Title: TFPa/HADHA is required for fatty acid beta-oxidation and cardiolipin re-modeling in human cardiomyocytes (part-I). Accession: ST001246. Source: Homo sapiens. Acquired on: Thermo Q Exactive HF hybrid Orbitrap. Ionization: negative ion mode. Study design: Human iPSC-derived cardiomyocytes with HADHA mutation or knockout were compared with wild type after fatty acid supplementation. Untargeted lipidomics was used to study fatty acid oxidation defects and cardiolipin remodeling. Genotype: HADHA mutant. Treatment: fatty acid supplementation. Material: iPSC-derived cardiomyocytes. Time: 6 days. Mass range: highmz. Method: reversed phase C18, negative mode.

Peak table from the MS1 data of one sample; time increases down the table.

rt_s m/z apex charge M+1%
746 1298.328 4.2e4 1 95
746 1435.536 2.3e4 - -
746 1474.564 2.2e4 1 138
746 1310.373 1.8e4 - -
746 1367.389 1.7e4 - -
746 1700.857 1.7e4 - -
747 1453.474 1.6e4 - -
747 1354.390 5.5e4 - -
747 1326.359 5.2e4 1 118
747 1258.289 4.9e4 1 96
747 1726.878 4.5e4 1 117
747 1272.303 4.3e4 1 58
747 1340.373 4.0e4 - -
747 1245.279 3.9e4 1 94
747 1290.301 3.6e4 1 95
747 1304.318 3.2e4 1 80
747 1449.553 2.9e4 1 40
747 1547.237 2.5e4 - -
747 1276.286 2.3e4 1 93
747 1982.666 2.1e4 - -
747 1490.594 2.1e4 1 104
747 1477.579 2.0e4 - -
747 1516.610 1.9e4 1 114
747 1426.449 1.8e4 1 78
747 1371.390 1.8e4 - -
747 1376.452 1.6e4 1 106
747 1316.335 1.6e4 - -
747 1439.457 1.6e4 - -
747 1324.389 1.6e4 1 90
747 1715.876 1.5e4 - -
747 1741.899 2.4e4 - -
747 1462.560 1.8e4 - -
748 1339.404 1.9e4 - -
748 1341.375 3.9e4 - -
748 1352.420 1.7e4 1 81
749 1314.349 4.0e4 1 62
749 1347.367 2.3e4 1 47
749 1518.623 2.2e4 1 88
749 1318.332 2.0e4 - -
749 1338.402 2.0e4 - -
749 1362.269 1.5e4 1 103
749 1355.392 6.0e4 1 67
749 1286.319 5.3e4 1 69
749 1300.335 5.2e4 1 96
749 1368.404 4.7e4 1 110
749 1755.913 4.5e4 1 77
749 1332.348 3.3e4 1 85
749 1533.646 2.0e4 - -
749 1380.449 1.9e4 - -
749 1509.538 1.7e4 - -
749 1394.469 1.6e4 - -
749 1366.437 1.6e4 - -
749 1463.558 1.5e4 - -
750 1396.438 5.7e4 1 101
750 1328.365 5.5e4 - -
750 1769.928 4.6e4 1 74
750 1382.420 4.0e4 1 97
750 1330.367 3.3e4 - -
750 1754.910 3.2e4 - -
750 1346.365 2.7e4 - -
750 1503.204 2.5e4 - -
750 1740.895 1.8e4 - -
750 1532.641 1.7e4 - -
750 1381.452 1.7e4 - -
750 1319.335 1.6e4 - -
750 1558.659 1.5e4 1 123
750 1495.520 1.5e4 - -
751 1396.302 2.1e4 1 38
751 1360.378 1.8e4 - -
751 1342.382 5.1e4 1 88
751 1410.450 4.6e4 1 113
751 1398.442 4.2e4 - -
751 1394.295 4.2e4 1 91
751 1329.371 4.0e4 - -
751 1372.414 3.3e4 - -
751 1374.395 2.6e4 1 107
751 1389.413 2.5e4 1 45
751 1345.380 2.2e4 - -
751 1783.946 2.2e4 - -
751 1310.423 1.9e4 - -
751 1380.282 1.9e4 1 116
751 1574.689 1.9e4 - -
751 1331.365 1.8e4 - -
751 1361.381 1.6e4 - -
751 1768.926 3.5e4 - -
751 1357.399 2.5e4 1 68
751 1422.495 2.0e4 - -
752 1370.411 4.4e4 - -
752 1399.444 2.2e4 1 68
752 1373.410 1.8e4 - -
752 1309.419 6.6e4 - -
752 1371.416 3.6e4 - -
752 1424.465 3.3e4 1 120
752 1388.412 2.3e4 - -
752 1575.693 2.0e4 - -
752 1387.428 1.9e4 - -
752 1282.380 1.7e4 - -
752 1438.485 5.5e4 1 101
752 1452.498 4.2e4 - -
752 1344.384 3.2e4 - -
752 1796.958 2.8e4 1 141
752 1810.973 2.8e4 1 142
752 1416.443 2.7e4 - -
752 1423.499 1.8e4 - -
752 1436.513 1.7e4 1 72
752 1784.953 1.6e4 - -
752 1297.400 1.5e4 - -
752 1440.490 3.6e4 - -
752 1478.561 1.5e4 - -
753 1402.425 1.8e4 1 85
753 1782.942 1.5e4 - -
753 1384.425 4.2e4 1 76
753 1453.501 3.8e4 - -
753 1417.444 2.3e4 1 48
753 1430.460 2.2e4 1 91
754 1812.983 2.5e4 1 52
754 1480.532 4.2e4 1 111
754 1412.458 4.0e4 1 78
754 1466.516 3.2e4 1 106
754 1365.482 2.5e4 - -
754 1441.492 2.2e4 - -
754 1617.740 1.8e4 1 47
754 1579.981 1.7e4 - -
754 1415.456 1.6e4 - -
754 1464.546 1.6e4 1 104
754 1352.469 1.5e4 - -
755 1364.478 7.2e4 - -
755 1482.537 3.5e4 - -
755 1456.507 2.1e4 - -
755 1459.491 2.1e4 - -
755 1394.517 1.6e4 - -
755 1445.473 1.6e4 1 41
755 1472.507 2.1e4 1 92
755 1522.580 3.8e4 1 97
755 1454.504 3.7e4 1 81
755 1426.471 3.6e4 1 93
755 1494.545 3.5e4 1 115
755 1508.564 3.2e4 1 93
755 1458.490 2.5e4 - -
755 1853.021 2.1e4 1 140
755 1839.006 1.9e4 1 155
755 1442.491 1.8e4 - -
755 1340.405 1.7e4 1 88
755 1366.475 1.6e4 1 70
755 1506.588 1.5e4 1 76
755 1457.504 1.5e4 - -
755 1468.517 2.6e4 - -
757 1404.517 9.2e4 1 110
757 1536.593 2.8e4 - -
757 1524.584 2.7e4 - -
757 1469.522 2.4e4 1 89
757 1483.539 1.8e4 - -
757 1500.537 1.7e4 - -
758 1537.596 3.1e4 - -
758 1422.542 1.7e4 - -
758 1578.640 2.1e4 1 114
758 1434.556 1.2e5 1 35
758 1496.551 3.2e4 1 70
758 1501.537 1.7e4 - -
758 1525.584 1.6e4 1 65
758 1446.565 7.1e4 1 112
758 1564.626 3.0e4 1 123
758 1538.599 2.4e4 1 63
758 1510.565 2.3e4 1 91
758 1550.612 2.2e4 1 111
758 1881.058 1.5e4 1 115
759 1543.584 1.5e4 1 48
761 1502.628 7.8e4 1 127
761 1516.643 7.1e4 1 116
761 1488.612 4.3e4 1 121
761 1606.672 2.0e4 1 104
761 1592.659 1.9e4 1 95
761 1621.689 1.5e4 - -
761 1553.615 1.5e4 1 80
